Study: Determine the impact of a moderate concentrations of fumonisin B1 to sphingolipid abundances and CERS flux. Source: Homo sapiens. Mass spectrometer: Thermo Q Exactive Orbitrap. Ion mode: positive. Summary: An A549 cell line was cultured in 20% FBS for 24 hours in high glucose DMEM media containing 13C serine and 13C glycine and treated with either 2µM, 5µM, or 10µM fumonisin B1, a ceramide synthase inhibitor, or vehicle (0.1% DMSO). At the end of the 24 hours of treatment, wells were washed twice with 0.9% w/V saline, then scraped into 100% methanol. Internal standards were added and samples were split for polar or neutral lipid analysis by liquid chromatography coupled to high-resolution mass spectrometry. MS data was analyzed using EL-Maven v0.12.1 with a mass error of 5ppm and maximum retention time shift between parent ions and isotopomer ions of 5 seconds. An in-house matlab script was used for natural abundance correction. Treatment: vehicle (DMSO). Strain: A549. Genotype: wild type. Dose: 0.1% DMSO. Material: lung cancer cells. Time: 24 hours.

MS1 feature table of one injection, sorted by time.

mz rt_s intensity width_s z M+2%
693.526 680 5.6e5 4 - -
720.496 680 5.2e5 10 - -
1704.125 680 5.1e5 3 1 -
913.568 680 3.6e5 4 - -
788.523 680 3.5e5 5 - -
355.294 680 3.0e5 5 - -
1679.132 681 9.4e5 4 1 -
664.491 681 5.6e5 6 - -
368.389 681 5.4e5 4 - -
593.550 681 3.9e5 4 - -
752.558 681 3.3e5 4 - -
736.584 681 6.8e5 3 1 -
1710.164 681 4.5e5 2 - -
1606.108 681 3.7e5 2 - -
531.462 682 8.9e5 8 - -
1608.115 682 8.3e5 6 1 89
1580.113 682 8.0e5 4 1 -
835.588 682 7.4e5 5 1 -
1599.131 682 6.9e5 5 - -
1497.142 682 5.5e5 4 - -
872.769 682 4.2e5 4 - -
726.507 682 4.1e5 3 - -
915.596 682 2.0e6 5 1 -
503.107 682 1.2e6 4 - -
1708.158 682 1.1e6 4 - -
737.639 682 9.3e5 4 - -
760.628 682 7.7e5 3 - -
1634.132 682 5.6e5 7 - -
523.472 682 5.3e5 7 - -
551.503 682 4.8e5 9 - -
415.036 682 4.5e5 6 - -
1483.907 683 1.6e6 5 1 41
542.541 683 1.3e6 4 - -
779.539 683 8.3e5 3 - -
686.556 683 8.0e5 3 - -
1108.070 683 6.3e5 2 - -
831.524 683 5.8e5 9 - -
1086.089 683 3.5e5 3 - -
371.315 683 3.3e5 7 - -
696.496 683 1.6e6 4 1 -
813.545 683 1.5e6 6 1 -
1522.107 683 1.5e6 7 1 -
937.577 683 1.4e6 4 1 -
1275.094 683 1.3e6 5 1 -
724.321 683 1.3e6 5 - -
704.523 683 9.6e5 5 - -
1647.141 683 9.4e5 5 1 83
1563.118 683 9.2e5 5 - -
492.426 683 8.5e5 4 - -
773.353 683 6.4e5 4 - -
518.493 683 6.2e5 4 - -
923.789 683 5.8e5 7 - -
1607.115 683 5.7e5 4 - -
1612.135 683 5.2e5 6 1 -
495.526 683 5.1e5 3 - -
489.415 683 4.3e5 7 - -
760.586 683 3.9e5 5 - -
1550.119 684 1.0e6 7 - -
760.340 685 1.8e6 4 - -
625.551 685 8.4e5 5 - -
404.388 685 8.1e5 3 - -
578.522 685 7.8e5 7 - -
1469.116 685 7.6e5 6 - -
1621.126 685 5.8e5 8 - -
589.554 685 5.4e5 4 - -
517.446 685 4.2e5 6 - -
664.456 685 3.8e5 6 - -
1476.100 685 1.8e6 6 1 -
792.328 685 1.7e6 4 - -
754.252 685 1.4e6 3 - -
717.563 685 1.4e6 8 - -
1590.138 685 8.7e5 4 - -
1547.100 685 8.1e5 3 1 76
528.547 685 5.5e5 4 - -
732.765 685 5.2e5 3 - -
715.511 685 4.2e5 18 - -
623.503 686 1.6e6 5 - -
840.575 686 1.2e6 4 - -
744.316 686 8.0e5 6 - -
744.045 686 6.7e5 7 - -
503.431 686 4.0e5 9 - -
338.341 686 3.9e5 8 - -
1524.113 686 1.7e6 7 - -
521.529 686 1.4e6 4 1 -
538.556 686 7.7e5 4 - -
591.571 686 6.1e5 6 - -
1496.069 687 2.0e6 7 1 -
920.622 687 1.9e6 6 1 -
1440.895 687 1.2e6 5 1 -
1109.318 687 9.2e5 5 - -
695.461 687 8.2e5 9 - -
786.504 687 7.1e5 4 - -
663.454 687 5.9e5 21 - -
790.607 687 5.7e5 8 - -
781.572 687 3.5e5 3 - -
1457.921 687 1.3e6 4 1 89
903.596 687 1.2e6 4 1 -
1575.131 687 6.9e5 12 - -
776.558 687 5.8e5 8 - -
1482.905 688 1.4e6 7 - -
727.574 688 1.3e6 5 1 98
623.386 688 8.5e5 4 1 -
1636.144 688 7.1e5 3 - -
1455.111 688 5.4e5 6 - -
378.212 688 3.0e5 5 - -
1484.070 688 8.0e5 3 - -
712.489 688 6.5e5 4 - -
746.512 688 5.6e5 7 - -
762.600 688 4.5e5 4 - -
1109.818 689 1.1e6 4 2 -
1623.140 689 8.2e5 8 1 -
1237.815 689 5.6e5 5 - -
752.522 689 1.4e6 6 - -
1486.081 689 1.4e6 7 1 -
1547.094 689 5.8e5 3 - -
773.352 689 5.6e5 4 - -
836.539 689 4.1e5 6 - -
811.288 690 1.3e6 10 1 43
886.580 690 1.3e6 5 1 -
702.543 690 9.6e5 12 - -
831.585 690 8.6e5 5 - -
1238.818 690 7.2e5 3 1 -
1488.891 690 6.9e5 6 1 98
843.308 690 5.7e5 13 - -
796.262 691 1.2e6 5 - -
772.575 691 1.0e6 10 - -
772.300 691 7.3e5 5 - -
596.566 691 3.9e5 4 - -
768.267 691 1.2e6 3 - -
1512.100 691 1.1e6 17 1 -
1612.134 691 1.0e6 4 1 -
522.597 691 8.3e5 6 - -
834.220 691 6.2e5 5 - -
1263.830 692 1.5e6 5 1 60
816.574 692 1.5e6 5 1 -
720.600 692 1.1e6 5 - -
844.526 692 4.9e5 5 - -
744.319 692 3.6e5 4 - -
1551.130 692 1.5e6 6 1 -
806.344 692 9.1e5 4 - -
797.266 692 4.6e5 6 - -
664.421 693 6.1e5 6 - -
523.601 693 3.7e5 4 - -
757.055 693 3.6e5 5 - -
704.559 693 1.8e6 10 1 -
1448.069 693 1.7e6 6 1 67
786.503 693 9.7e5 5 - -
569.300 693 6.9e5 36 - -
1601.142 693 4.2e5 3 - -
1135.835 693 3.1e5 4 - -
1470.906 694 1.0e6 6 1 -
753.526 694 7.0e5 8 - -
619.566 694 6.7e5 8 - -
1436.068 694 5.4e5 2 - -
796.524 694 1.9e6 9 1 -
663.417 694 1.9e6 4 - -
820.524 694 1.5e6 6 - -
738.504 694 1.2e6 9 - -
1546.084 694 1.2e6 5 1 -
586.438 694 1.2e6 5 - -
1562.114 694 8.2e5 7 1 -
1341.592 695 8.7e5 3 - -
1439.032 695 7.9e5 5 1 -
1472.109 695 6.1e5 3 - -
787.507 695 5.1e5 4 - -
1337.641 695 4.6e5 4 - -
712.523 695 4.4e5 7 - -
1454.060 695 1.2e6 6 1 -
1319.610 695 1.2e6 3 - -
1472.068 695 1.2e6 7 1 -
466.534 695 1.1e6 5 - -
392.191 695 6.9e5 70 - -
753.563 695 6.2e5 9 - -
862.555 695 5.4e5 7 - -
521.529 695 3.5e5 7 - -
581.493 696 2.0e6 6 1 -
1448.107 696 1.0e6 3 1 -
757.331 696 7.0e5 3 - -
587.441 696 6.6e5 3 - -
1521.073 696 6.5e5 4 - -
731.425 696 4.7e5 7 - -
1460.059 696 4.0e5 4 - -
735.656 696 3.9e5 4 - -
744.494 697 1.7e6 6 1 -
821.528 697 9.4e5 5 - -
1486.027 697 5.8e5 3 - -
1554.091 697 5.2e5 4 1 -
482.266 697 3.8e5 4 - -
1614.147 697 1.6e6 6 1 -
752.559 697 1.2e6 10 - -
1438.028 697 8.8e5 4 - -
1473.112 697 8.0e5 4 - -
1572.100 697 8.0e5 7 - -
1444.017 697 7.9e5 5 1 78
1456.036 697 7.8e5 3 1 -
805.324 697 7.6e5 4 - -
1480.035 697 7.5e5 6 1 97
509.504 697 7.3e5 4 - -
1475.126 697 6.2e5 3 - -
762.504 698 2.1e6 5 1 -
